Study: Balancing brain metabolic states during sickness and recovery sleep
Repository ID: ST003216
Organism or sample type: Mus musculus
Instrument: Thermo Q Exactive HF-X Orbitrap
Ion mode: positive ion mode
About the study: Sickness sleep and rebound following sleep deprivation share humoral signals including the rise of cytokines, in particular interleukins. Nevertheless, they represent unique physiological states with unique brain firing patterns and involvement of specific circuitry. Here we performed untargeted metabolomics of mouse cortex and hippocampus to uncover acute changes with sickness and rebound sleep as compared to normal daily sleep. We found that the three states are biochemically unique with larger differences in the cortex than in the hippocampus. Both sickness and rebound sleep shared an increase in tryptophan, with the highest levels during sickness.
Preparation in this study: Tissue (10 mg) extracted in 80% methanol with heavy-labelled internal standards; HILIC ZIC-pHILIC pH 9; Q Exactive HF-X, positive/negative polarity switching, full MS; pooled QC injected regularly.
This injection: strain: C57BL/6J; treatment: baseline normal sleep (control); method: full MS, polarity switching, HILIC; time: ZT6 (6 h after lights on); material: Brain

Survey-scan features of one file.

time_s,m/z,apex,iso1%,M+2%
502,135.1015,2.9e6,-,-
502,78.0671,2.7e6,-,-
502,124.0727,2.6e6,13,-
502,212.0892,1.1e6,-,-
502,124.0790,3.9e5,15,-
502,258.9197,1.5e5,-,-
502,245.1494,1.4e5,-,-
504,203.0526,3.4e5,-,-
504,126.0549,3.0e5,-,-
504,336.1634,2.2e5,-,-
505,127.0802,2.9e5,-,-
505,106.0620,2.5e5,-,-
505,169.0398,2.2e5,-,-
505,89.0548,2.0e5,-,-
505,425.1365,1.4e5,-,-
505,173.1648,1.3e5,-,-
505,204.9774,1.2e5,-,-
506,363.2072,1.4e5,-,-
506,223.0634,1.4e5,-,-
507,212.1182,4.1e5,-,-
508,100.1120,2.3e5,-,-
508,301.0679,1.7e5,-,-
508,323.0500,1.3e5,-,-
508,283.0574,1.2e5,-,-
509,125.0711,2.3e6,-,-
509,132.1019,2.1e6,7,-
509,86.0600,1.4e6,-,-
513,176.9712,2.7e6,-,-
513,126.0219,1.8e6,-,-
513,338.2533,1.3e5,-,-
513,174.0873,1.2e5,-,-
514,148.0039,2.2e5,-,-
514,271.9748,1.5e5,-,-
515,108.0443,1.8e5,-,-
516,258.1099,2.8e6,8,-
516,152.1281,1.5e6,-,-
517,254.9482,3.1e5,-,-
517,276.9302,2.2e5,-,-
517,469.9374,1.4e5,-,-
518,83.0603,1.0e6,-,-
